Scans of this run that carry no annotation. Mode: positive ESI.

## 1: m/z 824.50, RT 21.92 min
> 184.0735   31.3
> 185.0756   2.7
> 307.2659   13.7
> 308.2668   2.8
> 761.4528   5.2
> 762.4539   4.1
> 785.4543   4.1
> 786.4664   2.8
> 800.4644   4.3
> 801.4838   6.9
> 802.5261   3.3
> 803.4926   32.0
> 804.5331   24.5
> 805.5396   15.5
> 806.5737   100.0
> 807.5760   53.1
> 808.5760   24.7
> 809.5622   11.2
> 810.5748   7.8
> 811.5244   2.8
> 812.5165   3.7
> 813.6201   3.6
> 814.5930   5.5
> 815.5525   3.2
> 815.7005   2.6
> 816.5670   5.8
> 817.5681   3.8
> 818.5178   5.8
> 819.5078   3.8
> 819.5975   3.2
> 820.5331   26.0
> 821.5336   18.1
> 822.5599   38.0

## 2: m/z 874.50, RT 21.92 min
> 307.2644   27.0
> 308.2682   6.3
> 575.5056   10.6
> 577.5188   8.6
> 599.5015   15.9
> 600.5035   7.9
> 603.5355   33.4
> 604.5403   12.6
> 605.5557   6.2
> 627.5341   9.5
> 849.5588   14.7
> 850.5511   14.2
> 851.5483   41.0
> 852.5513   14.4
> 853.5443   14.7
> 853.6147   8.6
> 854.5647   15.0
> 855.5640   15.1
> 857.5486   11.5
> 858.5190   7.3
> 859.5322   9.5
> 861.5614   7.0
> 862.6320   9.4
> 864.5487   7.0
> 865.5279   7.0
> 866.5833   100.0
> 867.5859   57.1
> 868.5989   18.1
> 869.5613   13.2
> 870.6144   81.8
> 871.5984   65.9
> 872.5362   10.2
> 872.6235   15.9
> 874.5065   11.5

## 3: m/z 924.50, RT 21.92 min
> 298.9933   7.2
> 307.2593   23.8
> 507.2796   8.9
> 523.2560   6.7
> 627.5270   28.3
> 628.5333   12.1
> 887.5521   6.9
> 893.5834   13.7
> 894.5781   9.7
> 901.5259   38.2
> 902.5228   26.3
> 903.5334   22.0
> 904.5288   12.1
> 905.5194   9.4
> 906.6066   9.4
> 907.5413   5.7
> 907.6174   6.4
> 908.5717   8.9
> 909.5504   17.8
> 910.5166   5.9
> 910.6191   100.0
> 911.5081   6.3
> 911.6178   63.4
> 912.4885   5.5
> 912.6060   30.8
> 913.4686   10.2
> 913.5677   5.9
> 914.6433   91.9
> 915.6392   61.7
> 916.5587   6.2
> 916.6439   20.6
> 917.6314   9.1
> 918.6704   6.6
> 919.5766   13.8
> 921.5153   7.3
> 922.5349   5.7

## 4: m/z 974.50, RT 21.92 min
> 307.2622   10.8
> 507.2829   6.9
> 523.2578   11.1
> 531.3078   3.3
> 545.2402   9.0
> 937.6146   7.6
> 938.6271   3.7
> 941.6335   6.8
> 950.6041   3.4
> 951.6147   5.5
> 952.6400   4.5
> 953.5685   6.5
> 953.6454   4.0
> 954.6350   48.9
> 955.6458   28.0
> 956.6407   13.5
> 957.5525   3.6
> 957.6276   5.6
> 958.6709   100.0
> 959.6772   63.6
> 960.5848   5.6
> 960.6841   21.3
> 961.6585   12.4
> 963.4757   11.7
> 963.6146   18.9
> 964.4980   7.1
> 964.6375   6.0
> 965.5086   9.9
> 965.5981   4.3
> 966.6511   5.2
> 967.5101   4.4
> 969.5864   4.0
> 970.5864   3.2
> 971.5834   3.4
> 971.6832   4.6

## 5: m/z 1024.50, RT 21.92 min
> 307.2606   6.7
> 539.4239   3.8
> 557.3524   4.0
> 561.2139   7.3
> 565.2689   4.3
> 567.2964   3.9
> 577.3919   4.5
> 589.2847   5.1
> 985.6547   5.8
> 1001.6411   11.6
> 1002.6965   100.0
> 1003.6864   58.5
> 1004.6071   6.1
> 1004.6904   21.0
> 1005.6323   5.1
> 1005.7206   5.5
> 1007.4661   5.0
> 1007.5901   4.2
> 1007.6492   13.0
> 1008.6347   7.4
> 1008.6986   4.4
> 1011.7215   6.4
> 1012.6055   6.8
> 1016.6347   4.2
> 1018.6516   5.2
> 1019.5970   39.3
> 1020.6018   19.5
> 1020.7687   4.8
> 1021.5969   12.4
> 1021.7482   4.1
> 1022.5969   14.1
> 1022.7631   10.7

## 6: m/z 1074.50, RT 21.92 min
> 587.2706   4.6
> 611.2954   4.3
> 615.3436   9.8
> 635.3902   4.4
> 1011.5303   5.0
> 1050.5272   4.4
> 1050.6987   8.0
> 1051.5840   6.0
> 1051.6726   10.8
> 1051.7896   5.1
> 1052.6738   12.1
> 1054.6520   12.7
> 1055.6862   4.6
> 1056.6541   4.4
> 1057.7137   4.9
> 1058.5513   6.5
> 1061.4775   4.4
> 1062.1566   6.2
> 1062.6401   11.4
> 1063.4089   4.6
> 1063.6158   23.1
> 1064.6222   26.6
> 1065.4500   6.7
> 1065.6709   9.6
> 1066.6289   6.5
> 1066.6888   4.7
> 1067.6498   100.0
> 1068.1708   5.2
> 1068.6559   74.0
> 1069.6434   45.0
> 1070.6515   18.7
> 1071.6281   4.4

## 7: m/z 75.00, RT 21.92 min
> 50.0146   2.3
> 51.0232   5.9
> 53.0008   13.7
> 53.0377   9.1
> 55.0529   4.5
> 56.0494   3.2
> 58.0286   3.7
> 58.8646   2.3
> 59.0483   100.0
> 60.0467   18.6
> 61.0296   13.1
> 63.0202   3.9
> 65.0378   5.5
> 67.0536   4.6
> 69.0439   24.4
> 70.0621   15.2
> 72.0444   2.7
> 72.0792   3.6

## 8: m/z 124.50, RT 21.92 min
> 55.0534   22.9
> 58.0640   49.9
> 59.0485   100.0
> 59.0698   16.9
> 60.0491   10.6
> 65.0384   39.5
> 67.0462   13.4
> 69.0697   7.8
> 70.0639   18.2
> 72.0795   34.2
> 73.0655   30.1
> 77.0382   22.9
> 78.0363   9.3
> 79.0538   16.9
> 80.0492   8.5
> 81.0705   16.6
> 88.0290   9.8
> 91.0525   32.5
> 92.0509   12.6
> 93.0310   9.1
> 93.0570   33.6
> 103.0544   11.8
> 106.0610   16.3
> 107.0733   17.4
> 108.0789   16.5
> 109.0112   21.0
> 109.0740   18.8
> 114.0665   10.7
> 114.0900   11.3
> 115.0525   13.0
> 117.0726   11.4
> 118.0849   82.8
> 120.0805   26.6
> 121.0277   29.0
> 122.0630   10.4
> 122.0945   38.5

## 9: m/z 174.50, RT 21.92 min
> 55.0528   6.8
> 57.0677   6.8
> 59.0489   6.6
> 73.0642   9.6
> 77.0392   8.2
> 79.0539   12.8
> 91.0536   11.7
> 93.0614   11.3
> 95.0863   7.8
> 102.0877   8.8
> 105.0667   9.9
> 107.0825   19.5
> 117.0625   6.8
> 121.1028   9.6
> 130.0666   5.9
> 132.0787   5.7
> 134.0974   6.8
> 135.0413   7.9
> 135.1010   13.1
> 149.0208   30.1
> 149.0997   9.1
> 150.0265   5.5
> 151.1057   8.1
> 152.1432   6.8
> 156.0769   6.9
> 157.0839   8.7
> 158.0958   8.6
> 158.1530   100.0
> 159.0948   7.6
> 159.1558   11.9
> 161.1256   6.1
> 163.0371   8.2
> 163.1260   7.7
> 164.0542   6.4
> 165.0887   5.5
> 170.0958   13.5

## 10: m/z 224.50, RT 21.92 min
> 57.0701   15.7
> 67.0538   27.7
> 69.0708   16.9
> 77.0393   16.4
> 79.0548   17.7
> 81.0707   33.3
> 91.0564   22.1
> 93.0701   37.8
> 95.0861   17.1
> 105.0700   16.6
> 107.0862   19.0
> 119.0868   14.6
> 121.1021   27.0
> 129.0708   19.6
> 131.0872   14.0
> 133.0998   20.6
> 135.0808   16.5
> 135.1174   24.6
> 141.0031   16.5
> 145.0993   17.5
> 149.0239   88.7
> 149.0986   24.2
> 159.0671   23.2
> 163.1489   38.8
> 167.1083   15.0
> 177.0597   20.4
> 177.1276   18.6
> 180.1127   15.6
> 203.1461   23.7
> 205.1601   100.0
> 206.1646   16.1
> 207.1678   18.8
> 214.0937   15.0
> 217.1093   30.8
> 219.1766   21.4
> 220.1853   45.4

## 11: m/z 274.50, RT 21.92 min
> 55.0550   3.1
> 57.0700   5.2
> 67.0543   5.1
> 69.0707   3.6
> 71.0858   2.0
> 81.0704   7.1
> 83.0862   3.3
> 93.0707   2.8
> 95.0869   6.5
> 97.1027   2.3
> 109.1021   3.4
> 119.0848   2.5
> 121.0282   3.8
> 121.1014   3.5
> 123.1162   2.3
> 133.0999   3.0
> 135.1167   4.2
> 137.1309   2.3
> 147.1181   2.6
> 149.0230   100.0
> 149.1312   2.5
> 150.0265   11.6
> 151.1111   2.0
> 161.1337   3.5
> 163.1483   2.0
> 175.1467   2.0
> 195.1367   2.1
> 201.0480   2.7
> 205.0851   5.4
> 245.2263   5.9
> 251.1976   3.0
> 256.2971   7.0
> 263.2346   11.1
> 270.2787   9.5
> 271.2852   2.5

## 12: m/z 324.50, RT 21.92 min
> 57.0694   15.7
> 67.0535   4.2
> 69.0699   4.2
> 71.0851   13.7
> 81.0697   8.0
> 83.0859   7.0
> 85.1008   10.4
> 95.0852   13.2
> 97.1005   4.9
> 109.1007   7.0
> 111.1172   3.0
> 123.1180   6.7
> 133.0997   2.2
> 137.1328   3.2
> 151.1487   2.7
> 165.1662   2.2
> 185.1179   3.1
> 221.2281   4.7
> 239.2378   44.7
> 240.2421   9.9
> 257.2486   10.0
> 258.2517   2.3
> 304.3033   2.9
> 305.2489   2.3
> 312.2848   2.8
> 312.3638   16.9
> 313.2757   100.0
> 313.3658   2.4
> 314.2795   38.3
> 315.2801   5.1
> 316.2698   2.6

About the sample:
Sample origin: Homo sapiens
Acquired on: TripleTOF 5600+
Material: serum
Method: SWATH positive mode
Clinical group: NASH with hepatocellular carcinoma
Data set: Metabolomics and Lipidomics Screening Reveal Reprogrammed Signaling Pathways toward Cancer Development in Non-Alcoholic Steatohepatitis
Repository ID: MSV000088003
